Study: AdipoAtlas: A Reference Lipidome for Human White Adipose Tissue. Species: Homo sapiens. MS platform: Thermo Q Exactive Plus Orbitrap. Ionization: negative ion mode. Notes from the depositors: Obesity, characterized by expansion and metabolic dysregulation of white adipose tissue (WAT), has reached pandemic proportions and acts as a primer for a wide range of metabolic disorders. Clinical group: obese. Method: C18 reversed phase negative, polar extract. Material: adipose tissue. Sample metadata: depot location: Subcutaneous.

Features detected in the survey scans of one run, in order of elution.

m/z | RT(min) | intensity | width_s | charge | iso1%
1000.505 | 16.88 | 6.0e4 | 18 | - | -
860.518 | 16.88 | 6.8e4 | 18 | 1 | 51
938.535 | 16.89 | 3.2e5 | 20 | 1 | 51
1006.522 | 16.89 | 1.2e5 | 18 | 1 | 59
770.534 | 16.89 | 5.2e4 | 12 | 1 | 54
1074.509 | 16.91 | 4.5e4 | 11 | - | -
378.918 | 16.95 | 1.3e5 | 10 | - | -
160.976 | 16.95 | 6.9e4 | 40 | - | -
362.941 | 16.95 | 6.0e4 | 10 | - | -
254.917 | 16.95 | 4.5e4 | 10 | - | -
178.978 | 16.96 | 2.9e5 | 22 | - | -
740.524 | 16.96 | 1.6e5 | 12 | - | -
115.921 | 16.96 | 1.5e5 | 17 | - | -
598.505 | 16.96 | 6.2e4 | 10 | - | -
129.976 | 16.96 | 5.1e4 | 12 | - | -
766.539 | 16.96 | 4.5e4 | 17 | - | -
226.966 | 16.97 | 2.0e5 | 12 | - | -
384.935 | 16.97 | 8.7e4 | 10 | - | -
238.932 | 16.97 | 4.4e4 | 8 | - | -
102.957 | 16.98 | 6.1e4 | 11 | - | -
186.929 | 16.98 | 4.8e4 | 12 | - | -
714.508 | 16.99 | 2.4e5 | 11 | 1 | 43
316.948 | 16.99 | 2.4e5 | 10 | 1 | 6
758.534 | 16.99 | 8.6e4 | 16 | 1 | 50
294.953 | 16.99 | 7.8e4 | 10 | - | -
446.906 | 16.99 | 6.9e4 | 8 | - | -
221.025 | 16.99 | 6.7e4 | 81 | - | -
741.527 | 16.99 | 6.7e4 | 12 | - | -
452.923 | 16.99 | 4.5e4 | 9 | - | -
134.865 | 17.00 | 7.3e5 | 13 | - | -
746.513 | 17.01 | 4.3e5 | 11 | 1 | 44
772.528 | 17.02 | 1.1e5 | 11 | - | -
627.464 | 17.02 | 4.9e4 | 20 | - | -
814.500 | 17.02 | 4.2e4 | 10 | 1 | 59
1001.566 | 17.04 | 6.0e4 | 20 | - | -
773.532 | 17.05 | 8.4e4 | 11 | 1 | 35
865.591 | 17.08 | 6.8e5 | 17 | 1 | 50
796.598 | 17.08 | 4.2e5 | 15 | - | -
734.534 | 17.08 | 2.4e5 | 14 | 1 | 40
761.581 | 17.08 | 2.4e5 | 13 | 1 | 45
764.544 | 17.08 | 2.3e5 | 16 | 1 | 42
808.549 | 17.08 | 1.9e5 | 12 | 1 | 51
933.579 | 17.08 | 1.9e5 | 19 | 1 | 57
100.905 | 17.09 | 1.4e5 | 10 | - | -
226.966 | 17.09 | 8.8e4 | 7 | - | -
927.562 | 17.10 | 4.6e4 | 15 | 1 | 63
132.868 | 17.17 | 1.1e6 | 4 | - | -
566.515 | 17.17 | 2.7e5 | 11 | 1 | 37
761.553 | 17.17 | 2.3e5 | 17 | - | -
864.586 | 17.17 | 4.1e4 | 17 | - | -
855.595 | 17.20 | 1.0e5 | 17 | 1 | 29
226.966 | 17.20 | 1.1e5 | 3 | - | -
836.581 | 17.21 | 1.0e6 | 15 | 1 | 52
878.552 | 17.21 | 5.0e5 | 14 | 1 | 44
760.549 | 17.21 | 4.9e5 | 18 | - | -
790.560 | 17.21 | 3.4e5 | 17 | 1 | 42
115.920 | 17.21 | 1.2e5 | 6 | - | -
947.543 | 17.21 | 7.5e4 | 12 | - | -
762.556 | 17.21 | 5.0e4 | 15 | - | -
800.536 | 17.21 | 4.4e4 | 16 | 1 | 61
904.568 | 17.22 | 1.0e5 | 14 | - | -
592.531 | 17.22 | 7.0e4 | 10 | 1 | 43
160.976 | 17.23 | 5.9e4 | 5 | - | -
178.978 | 17.26 | 2.3e5 | 8 | - | -
184.007 | 17.27 | 1.8e5 | 51 | - | -
946.540 | 17.27 | 1.5e5 | 13 | - | -
226.966 | 17.27 | 1.4e5 | 4 | - | -
905.572 | 17.27 | 5.9e4 | 14 | - | -
862.596 | 17.27 | 5.3e4 | 28 | - | -
1014.527 | 17.27 | 5.2e4 | 13 | 1 | 49
828.536 | 17.27 | 4.8e4 | 18 | 1 | 45
788.544 | 17.27 | 4.2e4 | 6 | - | -
709.552 | 17.29 | 1.2e5 | 11 | 1 | 42
784.550 | 17.29 | 1.1e5 | 13 | 1 | 47
840.576 | 17.29 | 6.4e4 | 12 | - | -
653.480 | 17.29 | 5.6e4 | 13 | 1 | 39
765.527 | 17.29 | 5.4e4 | 12 | - | -
972.555 | 17.30 | 4.3e4 | 13 | 1 | 48
134.865 | 17.31 | 8.2e5 | 6 | - | -
764.523 | 17.32 | 1.0e5 | 12 | - | -
672.497 | 17.34 | 1.4e5 | 11 | 1 | 41
160.976 | 17.34 | 5.9e4 | 4 | - | -
841.579 | 17.34 | 4.2e4 | 11 | - | -
838.560 | 17.35 | 7.3e4 | 11 | 1 | 53
690.508 | 17.36 | 7.3e4 | 18 | 1 | 47
160.976 | 17.38 | 5.8e4 | 2 | - | -
736.550 | 17.38 | 4.5e4 | 16 | - | -
749.532 | 17.39 | 8.7e5 | 12 | - | -
134.865 | 17.39 | 8.0e5 | 2 | - | -
790.500 | 17.39 | 4.8e5 | 12 | 1 | 48
858.487 | 17.39 | 1.4e5 | 12 | 1 | 53
817.519 | 17.39 | 1.1e5 | 12 | 1 | 23
926.475 | 17.39 | 6.6e4 | 12 | 1 | 51
816.555 | 17.39 | 4.7e4 | 13 | - | -
852.470 | 17.39 | 4.5e4 | 10 | - | -
178.978 | 17.41 | 2.1e5 | 7 | - | -
158.975 | 17.42 | 2.3e5 | 15 | - | -
750.535 | 17.42 | 2.2e5 | 12 | - | -
884.503 | 17.42 | 6.0e4 | 14 | - | -
134.865 | 17.43 | 9.1e5 | 7 | - | -
816.516 | 17.45 | 1.9e5 | 12 | - | -
762.566 | 17.45 | 1.1e5 | 19 | 1 | 43
774.544 | 17.45 | 8.8e4 | 13 | 1 | 63
614.536 | 17.45 | 5.1e4 | 6 | 1 | 40
679.495 | 17.45 | 3.9e4 | 10 | 1 | 43
812.581 | 17.46 | 1.2e6 | 24 | 1 | 49
838.597 | 17.46 | 6.1e5 | 16 | 1 | 54
854.553 | 17.46 | 3.8e5 | 17 | 1 | 50
922.540 | 17.46 | 1.5e5 | 15 | 1 | 45
599.500 | 17.46 | 1.4e5 | 12 | 1 | 34
650.497 | 17.46 | 1.3e5 | 11 | 1 | 40
881.572 | 17.46 | 8.1e4 | 20 | - | -
906.584 | 17.46 | 6.9e4 | 18 | 1 | 54
751.538 | 17.46 | 4.1e4 | 11 | - | -
572.481 | 17.46 | 5.3e5 | 11 | 1 | 36
626.536 | 17.46 | 5.5e4 | 8 | 1 | 40
160.976 | 17.51 | 7.3e4 | 6 | - | -
608.506 | 17.52 | 8.9e4 | 11 | 1 | 37
536.503 | 17.52 | 6.5e4 | 11 | - | -
226.966 | 17.56 | 2.0e5 | 9 | - | -
186.929 | 17.57 | 6.7e4 | 16 | - | -
104.954 | 17.57 | 4.1e4 | 13 | - | -
134.865 | 17.58 | 9.2e5 | 7 | - | -
158.978 | 17.58 | 4.9e5 | 44 | - | -
178.978 | 17.58 | 2.2e5 | 18 | - | -
880.568 | 17.58 | 1.5e5 | 20 | - | -
742.539 | 17.58 | 1.5e5 | 13 | - | -
816.576 | 17.58 | 1.5e5 | 12 | 1 | 57
990.527 | 17.58 | 6.8e4 | 16 | 1 | 51
948.556 | 17.58 | 6.7e4 | 13 | - | -
854.591 | 17.58 | 1.7e5 | 18 | - | -
129.976 | 17.58 | 6.4e4 | 27 | - | -
825.584 | 17.58 | 5.6e4 | 15 | - | -
242.943 | 17.59 | 4.3e5 | 29 | 1 | 5
778.538 | 17.59 | 3.8e4 | 12 | 1 | 51
134.865 | 17.61 | 9.5e5 | 4 | - | -
446.906 | 17.61 | 1.1e5 | 12 | - | -
238.932 | 17.61 | 6.4e4 | 14 | - | -
726.536 | 17.61 | 3.8e4 | 6 | 1 | 49
612.494 | 17.61 | 3.7e4 | 5 | - | -
180.973 | 17.62 | 2.7e5 | 32 | - | -
100.905 | 17.62 | 1.7e5 | 37 | - | -
160.976 | 17.62 | 7.4e4 | 16 | - | -
316.948 | 17.63 | 4.1e5 | 16 | - | -
378.918 | 17.63 | 2.2e5 | 14 | - | -
102.957 | 17.63 | 1.1e5 | 16 | - | -
294.953 | 17.63 | 1.0e5 | 18 | - | -
304.914 | 17.63 | 6.1e4 | 21 | - | -
834.488 | 17.63 | 4.8e4 | 9 | - | -
310.931 | 17.64 | 2.5e5 | 17 | 1 | 7
226.966 | 17.64 | 1.9e5 | 8 | 1 | 18
115.921 | 17.64 | 1.9e5 | 16 | - | -
384.935 | 17.64 | 1.7e5 | 13 | - | -
452.923 | 17.64 | 1.1e5 | 12 | 1 | 9
766.500 | 17.64 | 1.1e5 | 10 | 1 | 54
520.910 | 17.64 | 5.6e4 | 11 | - | -
582.881 | 17.64 | 4.4e4 | 8 | - | -
602.492 | 17.65 | 1.2e6 | 9 | 1 | 38
698.513 | 17.65 | 8.1e5 | 11 | 1 | 41
248.960 | 17.65 | 5.5e5 | 28 | 1 | 5
629.511 | 17.65 | 2.5e5 | 8 | - | -
724.529 | 17.65 | 2.5e5 | 11 | 1 | 50
824.581 | 17.65 | 9.9e4 | 16 | - | -
638.517 | 17.65 | 9.7e4 | 10 | 1 | 51
164.927 | 17.65 | 7.0e4 | 16 | - | -
514.893 | 17.65 | 6.9e4 | 11 | - | -
254.917 | 17.65 | 6.5e4 | 16 | - | -
306.919 | 17.65 | 6.4e4 | 13 | - | -
946.579 | 17.65 | 4.4e4 | 9 | - | -
612.552 | 17.65 | 4.3e4 | 5 | - | -
440.889 | 17.65 | 4.0e4 | 13 | - | -
368.889 | 17.65 | 3.8e4 | 12 | - | -
134.865 | 17.65 | 9.9e5 | 10 | - | -
134.866 | 17.65 | 5.4e5 | 7 | - | -
158.975 | 17.65 | 2.3e5 | 16 | - | -
879.595 | 17.65 | 1.5e5 | 12 | - | -
592.511 | 17.65 | 4.9e4 | 8 | 1 | 40
610.533 | 17.65 | 4.5e4 | 9 | - | -
680.508 | 17.66 | 3.4e5 | 10 | 1 | 37
362.941 | 17.66 | 9.4e4 | 14 | - | -
726.498 | 17.66 | 7.9e4 | 8 | 1 | 45
239.060 | 17.66 | 7.6e4 | 10 | - | -
793.558 | 17.67 | 1.4e5 | 15 | 1 | 28
630.514 | 17.67 | 9.3e4 | 8 | 1 | 22
566.514 | 17.68 | 1.2e6 | 12 | 1 | 39
608.526 | 17.68 | 4.1e5 | 12 | 1 | 41
814.598 | 17.68 | 3.4e5 | 11 | 1 | 45
882.584 | 17.68 | 5.2e4 | 8 | - | -
766.539 | 17.68 | 4.8e4 | 10 | - | -
598.497 | 17.68 | 3.9e4 | 10 | - | -
174.954 | 17.69 | 4.2e4 | 3 | - | -
788.582 | 17.71 | 5.9e5 | 11 | 1 | 49
878.591 | 17.71 | 3.0e5 | 13 | - | -
792.555 | 17.71 | 2.8e5 | 15 | - | -
656.547 | 17.71 | 8.4e4 | 12 | - | -
856.568 | 17.71 | 7.6e4 | 9 | 1 | 45
911.571 | 17.71 | 5.5e4 | 8 | 1 | 40
816.603 | 17.71 | 4.8e4 | 8 | - | -
612.497 | 17.74 | 5.5e4 | 10 | - | -
844.587 | 17.75 | 8.1e4 | 11 | 1 | 39
